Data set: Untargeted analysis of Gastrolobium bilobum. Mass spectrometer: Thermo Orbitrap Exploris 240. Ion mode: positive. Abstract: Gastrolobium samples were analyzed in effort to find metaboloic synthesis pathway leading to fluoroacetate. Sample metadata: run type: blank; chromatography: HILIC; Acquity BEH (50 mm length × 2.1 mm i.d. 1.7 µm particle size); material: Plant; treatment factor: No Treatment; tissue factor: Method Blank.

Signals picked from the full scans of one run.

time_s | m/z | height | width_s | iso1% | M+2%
19 | 181.1699 | 6.3e4 | 1 | - | -
19 | 227.0341 | 5.4e4 | 2 | - | -
19 | 321.1857 | 5.0e4 | 1 | - | -
19 | 175.1885 | 4.6e4 | 1 | - | -
19 | 486.2844 | 4.1e4 | 3 | - | -
19 | 60.0444 | 1.1e6 | 1 | - | -
19 | 100.1120 | 8.2e5 | 2 | - | -
19 | 430.3888 | 1.5e5 | 1 | - | -
19 | 236.2009 | 6.6e4 | 1 | - | -
19 | 506.1534 | 6.5e4 | 1 | - | -
19 | 124.0756 | 4.8e4 | 1 | - | -
19 | 288.2897 | 7.3e5 | 1 | 17 | -
19 | 206.1903 | 5.9e5 | 1 | 15 | -
19 | 216.1747 | 1.7e5 | 1 | - | -
19 | 260.1856 | 7.5e4 | 2 | - | -
19 | 480.1566 | 7.3e4 | 1 | - | -
19 | 478.1586 | 6.9e4 | 1 | - | -
19 | 144.1131 | 4.9e4 | 2 | - | -
19 | 126.1364 | 4.7e4 | 5 | - | -
19 | 108.0681 | 6.7e5 | 1 | - | -
19 | 396.2929 | 3.5e5 | 1 | 21 | -
19 | 217.1699 | 1.9e5 | 1 | - | -
19 | 508.1514 | 7.4e4 | 1 | - | -
19 | 520.3322 | 6.7e4 | 1 | - | -
19 | 82.0525 | 1.6e6 | 2 | - | -
19 | 66.0338 | 7.1e5 | 1 | - | -
19 | 260.1254 | 5.2e5 | 1 | 10 | -
19 | 290.2690 | 3.6e5 | 1 | 18 | -
19 | 218.1904 | 9.5e4 | 1 | - | -
19 | 330.3366 | 7.4e4 | 1 | - | -
19 | 208.1696 | 5.7e4 | 1 | - | -
19 | 205.1699 | 4.2e4 | 1 | - | -
19 | 79.0291 | 8.1e5 | 2 | - | -
19 | 402.3576 | 1.8e5 | 1 | - | -
19 | 95.0562 | 5.2e4 | 9 | - | -
19 | 61.0477 | 3.9e4 | 5 | - | -
19 | 404.2227 | 3.8e4 | 1 | - | -
20 | 204.1746 | 8.2e4 | 2 | - | -
20 | 190.1590 | 5.5e4 | 1 | - | -
20 | 493.3494 | 5.2e4 | 2 | - | -
20 | 100.1120 | 8.7e5 | 1 | - | -
20 | 316.3209 | 1.2e5 | 1 | - | -
20 | 192.1746 | 6.1e4 | 1 | - | -
20 | 420.2169 | 5.9e5 | 1 | 26 | -
20 | 464.2065 | 5.1e4 | 1 | - | -
20 | 117.1466 | 4.2e4 | 1 | - | -
20 | 56.0495 | 2.2e6 | 1 | - | -
20 | 80.0369 | 1.9e6 | 1 | 7 | -
20 | 60.0444 | 1.3e6 | 1 | - | -
20 | 55.0373 | 9.7e5 | 1 | - | -
20 | 107.0603 | 6.4e4 | 4 | - | -
20 | 66.0338 | 5.8e5 | 1 | - | -
20 | 60.0569 | 4.7e5 | 2 | - | -
20 | 302.3054 | 1.5e5 | 1 | - | -
20 | 153.0770 | 9.9e4 | 1 | - | -
20 | 444.2223 | 6.5e4 | 1 | - | -
20 | 64.0158 | 5.2e5 | 2 | - | -
20 | 130.1590 | 3.5e5 | 1 | - | -
20 | 196.1260 | 5.8e4 | 3 | - | -
20 | 113.1072 | 4.0e4 | 1 | - | -
20 | 88.1120 | 1.0e6 | 3 | - | -
20 | 244.2635 | 8.6e4 | 2 | - | -
20 | 217.1046 | 5.2e4 | 2 | - | -
20 | 536.1646 | 3.8e4 | 1 | - | -
20 | 468.3894 | 3.8e4 | 2 | - | -
21 | 372.2016 | 5.8e5 | 1 | 26 | -
21 | 288.2896 | 4.1e5 | 1 | 22 | -
21 | 167.1542 | 2.8e5 | 5 | 13 | -
21 | 198.1278 | 2.1e5 | 1 | - | -
21 | 173.0784 | 1.5e5 | 2 | - | -
21 | 125.0709 | 1.5e5 | 5 | - | -
21 | 318.3002 | 1.4e5 | 1 | - | -
21 | 483.2120 | 1.1e5 | 1 | - | -
21 | 258.2791 | 5.2e4 | 1 | - | -
21 | 296.1505 | 4.9e4 | 4 | - | -
21 | 96.0574 | 4.4e4 | 1 | - | -
21 | 233.1285 | 5.4e5 | 1 | 16 | -
21 | 413.2068 | 6.2e4 | 1 | - | -
21 | 334.2953 | 5.0e4 | 1 | - | -
21 | 55.0417 | 1.7e6 | 3 | - | -
21 | 79.0291 | 8.3e5 | 2 | - | -
21 | 108.0681 | 7.8e5 | 2 | - | -
21 | 66.0338 | 6.8e5 | 1 | - | -
21 | 139.0502 | 1.3e5 | 2 | - | -
21 | 262.2375 | 1.1e5 | 1 | - | -
21 | 155.1542 | 9.4e4 | 1 | - | -
21 | 274.2741 | 1.2e6 | 1 | 22 | -
21 | 88.0756 | 7.1e5 | 2 | - | -
21 | 174.1852 | 3.5e5 | 1 | 14 | -
21 | 178.1589 | 1.1e5 | 2 | - | -
21 | 102.0913 | 4.5e4 | 4 | - | -
21 | 202.1590 | 6.8e5 | 1 | 17 | -
21 | 264.2069 | 2.8e5 | 1 | 17 | -
21 | 329.1754 | 1.2e5 | 2 | - | -
21 | 264.1962 | 7.4e4 | 1 | - | -
21 | 82.0526 | 1.1e6 | 1 | - | -
21 | 232.1695 | 7.3e4 | 2 | - | -
21 | 73.0760 | 6.2e4 | 8 | - | -
21 | 95.0619 | 5.7e4 | 2 | - | -
22 | 502.1409 | 3.5e5 | 1 | 23 | -
